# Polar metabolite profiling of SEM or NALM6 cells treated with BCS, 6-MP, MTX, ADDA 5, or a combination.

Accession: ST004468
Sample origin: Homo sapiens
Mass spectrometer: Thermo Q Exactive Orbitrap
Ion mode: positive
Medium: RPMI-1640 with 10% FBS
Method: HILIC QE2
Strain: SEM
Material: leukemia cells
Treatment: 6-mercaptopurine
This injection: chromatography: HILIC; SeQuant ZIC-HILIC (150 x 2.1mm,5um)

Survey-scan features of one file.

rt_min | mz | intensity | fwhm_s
10.80 | 481.130 | 1.6e5 | 59
10.80 | 262.139 | 1.5e5 | 12
10.80 | 467.115 | 1.5e5 | 30
10.80 | 304.161 | 1.2e5 | 9
10.82 | 295.077 | 6.1e5 | 13
10.82 | 280.066 | 4.3e5 | 16
10.82 | 342.043 | 3.2e5 | 30
10.82 | 394.097 | 2.6e5 | 16
10.82 | 317.048 | 1.6e5 | 16
10.82 | 214.032 | 1.2e5 | 15
10.82 | 362.119 | 1.0e5 | 15
10.82 | 310.111 | 8.8e4 | 18
10.85 | 230.027 | 9.3e5 | 33
10.85 | 203.053 | 3.4e5 | 9
10.85 | 223.075 | 3.0e5 | 13
10.85 | 517.129 | 2.2e5 | 38
10.85 | 112.087 | 2.0e5 | 30
10.85 | 399.250 | 1.2e5 | 451
10.85 | 290.240 | 9.7e4 | 13
10.85 | 167.045 | 8.7e4 | 10
10.87 | 306.082 | 5.1e5 | 56
10.87 | 360.054 | 3.7e5 | 25
10.87 | 385.027 | 3.2e5 | 13
10.87 | 325.064 | 2.1e5 | 19
10.87 | 531.157 | 1.9e5 | 44
10.87 | 599.996 | 1.6e5 | 21
10.87 | 602.956 | 1.4e5 | 22
10.87 | 474.099 | 1.3e5 | 13
10.87 | 358.076 | 1.3e5 | 36
10.87 | 421.335 | 1.1e5 | 261
10.87 | 154.098 | 1.1e5 | 34
10.87 | 123.100 | 1.0e5 | 33
10.87 | 440.103 | 9.7e4 | 24
10.87 | 386.080 | 9.0e4 | 16
10.87 | 281.098 | 8.9e4 | 44
10.90 | 430.109 | 6.4e5 | 19
10.90 | 289.066 | 4.4e5 | 19
10.90 | 447.067 | 1.9e5 | 12
10.90 | 324.058 | 1.8e5 | 13
10.90 | 358.124 | 1.8e5 | 72
10.90 | 431.079 | 1.4e5 | 22
10.90 | 299.037 | 1.1e5 | 18
10.90 | 472.130 | 1.1e5 | 22
10.90 | 89.071 | 1.0e5 | 24
10.90 | 400.086 | 9.0e4 | 18
10.90 | 354.038 | 8.9e4 | 13
10.90 | 448.108 | 8.6e4 | 10
10.92 | 285.071 | 3.8e5 | 28
10.92 | 150.998 | 1.0e5 | 12
10.92 | 447.136 | 9.9e4 | 10
10.95 | 346.076 | 2.6e5 | 50
10.95 | 391.036 | 1.5e5 | 12
10.95 | 311.050 | 1.5e5 | 21
10.95 | 250.056 | 1.4e5 | 15
10.95 | 716.123 | 1.2e5 | 22
10.97 | 467.101 | 2.8e5 | 16
10.97 | 363.103 | 1.8e5 | 30
10.97 | 277.055 | 1.7e5 | 16
10.97 | 476.115 | 1.4e5 | 13
11.00 | 484.129 | 7.3e5 | 18
11.00 | 362.069 | 7.2e5 | 10
11.00 | 376.134 | 1.9e5 | 37
11.00 | 273.037 | 1.6e5 | 16
11.00 | 161.056 | 1.6e5 | 24
11.00 | 276.155 | 1.1e5 | 9
11.02 | 385.038 | 1.6e5 | 13
11.02 | 281.038 | 1.1e5 | 10
11.05 | 318.093 | 5.7e5 | 18
11.05 | 318.081 | 5.2e5 | 21
11.05 | 274.055 | 4.9e5 | 25
11.05 | 243.061 | 2.6e5 | 18
11.05 | 385.087 | 2.5e5 | 18
11.05 | 328.077 | 1.3e5 | 31
11.05 | 220.133 | 1.1e5 | 438
11.05 | 181.061 | 1.0e5 | 70
11.07 | 136.062 | 8.5e5 | 7
11.07 | 389.080 | 8.3e5 | 18
11.07 | 448.120 | 7.2e5 | 31
11.07 | 393.102 | 3.0e5 | 16
11.07 | 288.082 | 2.1e5 | 16
11.07 | 184.067 | 1.9e5 | 32
11.07 | 412.097 | 1.5e5 | 38
11.07 | 411.124 | 1.4e5 | 22
11.07 | 239.148 | 1.1e5 | 98
11.10 | 348.056 | 8.1e5 | 16
11.10 | 308.097 | 7.7e5 | 31
11.10 | 236.076 | 7.3e5 | 24
11.10 | 320.061 | 6.5e5 | 84
11.10 | 229.045 | 6.4e5 | 12
11.10 | 310.076 | 4.4e5 | 68
11.10 | 437.091 | 3.8e5 | 37
11.10 | 376.098 | 2.8e5 | 21
11.10 | 403.098 | 2.0e5 | 71
11.10 | 97.027 | 1.6e5 | 15
11.10 | 380.082 | 1.2e5 | 74
11.10 | 256.045 | 1.1e5 | 19
11.10 | 344.097 | 9.3e4 | 12
11.12 | 331.077 | 9.3e5 | 21
11.12 | 366.102 | 5.1e5 | 21
11.12 | 282.082 | 4.8e5 | 16
11.12 | 286.055 | 2.9e5 | 19
11.12 | 253.045 | 1.8e5 | 15
11.12 | 896.063 | 1.6e5 | 13
11.12 | 295.056 | 1.5e5 | 15
11.12 | 450.136 | 1.2e5 | 10
11.12 | 419.093 | 1.2e5 | 64
11.12 | 436.120 | 1.1e5 | 9
11.12 | 345.091 | 1.1e5 | 9
11.12 | 241.045 | 9.3e4 | 12
11.12 | 198.040 | 9.1e4 | 19
11.12 | 219.057 | 8.8e4 | 35
11.12 | 228.232 | 8.7e4 | 458
11.14 | 424.108 | 2.9e5 | 32
11.14 | 275.039 | 2.9e5 | 16
11.14 | 292.066 | 2.8e5 | 43
11.14 | 336.103 | 2.4e5 | 34
11.14 | 746.097 | 1.8e5 | 13
11.14 | 302.050 | 1.8e5 | 34
11.14 | 418.097 | 1.3e5 | 28
11.14 | 404.081 | 1.3e5 | 22
11.14 | 227.066 | 1.2e5 | 29
11.14 | 277.045 | 1.0e5 | 6
11.14 | 178.159 | 1.0e5 | 119
11.14 | 330.082 | 1.0e5 | 35
11.14 | 137.035 | 9.6e4 | 12
11.14 | 379.023 | 9.0e4 | 7
11.14 | 124.039 | 9.0e4 | 12
11.14 | 327.082 | 8.7e4 | 12
11.17 | 461.103 | 3.9e5 | 16
11.17 | 589.044 | 3.5e5 | 18
11.17 | 627.948 | 2.3e5 | 21
11.17 | 589.009 | 2.3e5 | 19
11.17 | 335.059 | 1.5e5 | 19
11.17 | 287.039 | 1.3e5 | 19
11.17 | 270.102 | 1.3e5 | 142
11.17 | 497.125 | 1.3e5 | 44
11.17 | 81.998 | 1.1e5 | 10
11.17 | 139.018 | 1.0e5 | 18
11.17 | 200.040 | 1.0e5 | 10
11.19 | 422.035 | 6.6e5 | 16
11.19 | 334.076 | 6.6e5 | 53
11.19 | 314.108 | 5.9e5 | 24
11.19 | 180.050 | 4.7e5 | 12
11.19 | 97.028 | 2.5e5 | 13
11.19 | 222.061 | 2.3e5 | 27
11.19 | 262.056 | 1.7e5 | 35
11.19 | 567.061 | 1.7e5 | 13
11.19 | 246.985 | 1.6e5 | 37
11.19 | 753.969 | 1.5e5 | 15
11.19 | 579.130 | 1.5e5 | 19
11.19 | 305.061 | 1.4e5 | 13
11.19 | 546.999 | 1.3e5 | 16
11.19 | 476.101 | 1.2e5 | 24
11.19 | 118.065 | 1.0e5 | 74
11.19 | 392.081 | 9.6e4 | 19
11.22 | 479.114 | 3.8e5 | 16
11.22 | 291.129 | 3.6e5 | 13
11.22 | 370.097 | 2.4e5 | 61
11.22 | 252.071 | 2.4e5 | 19
11.22 | 426.991 | 1.9e5 | 22
11.22 | 494.126 | 1.3e5 | 67
11.22 | 521.125 | 1.3e5 | 38
11.22 | 912.004 | 1.1e5 | 7
11.22 | 247.093 | 9.5e4 | 34
11.24 | 759.974 | 2.5e5 | 24
11.24 | 348.092 | 2.0e5 | 32
11.24 | 376.087 | 2.0e5 | 28
11.24 | 551.952 | 1.7e5 | 28
11.24 | 309.092 | 1.6e5 | 35
11.24 | 261.061 | 1.3e5 | 30
11.24 | 256.263 | 9.2e4 | 85
11.24 | 459.088 | 8.8e4 | 62
11.27 | 277.066 | 4.6e5 | 31
11.27 | 207.061 | 4.4e5 | 53
11.27 | 422.092 | 2.0e5 | 53
11.27 | 318.045 | 1.6e5 | 13
11.27 | 304.077 | 1.6e5 | 12
11.27 | 298.055 | 1.6e5 | 21
11.27 | 480.098 | 1.1e5 | 64
11.27 | 155.034 | 1.1e5 | 16
11.27 | 123.100 | 9.6e4 | 56
11.29 | 442.063 | 2.9e5 | 40
11.29 | 268.066 | 2.1e5 | 12
11.29 | 463.119 | 9.3e4 | 47
11.29 | 432.124 | 8.7e4 | 7
11.32 | 348.070 | 9.1e5 | 28
11.32 | 317.061 | 5.5e5 | 18
11.32 | 311.108 | 1.2e5 | 32
11.32 | 393.113 | 1.2e5 | 31
11.32 | 429.040 | 9.4e4 | 16
11.34 | 303.047 | 1.8e5 | 16
11.34 | 396.076 | 8.9e4 | 25
11.36 | 335.072 | 7.8e5 | 15
11.36 | 407.129 | 2.8e5 | 19
11.36 | 190.050 | 1.4e5 | 494
11.36 | 312.092 | 1.3e5 | 34
11.36 | 418.109 | 1.1e5 | 13
11.36 | 364.066 | 1.1e5 | 19
11.36 | 245.040 | 1.1e5 | 10
11.39 | 251.087 | 5.7e5 | 21
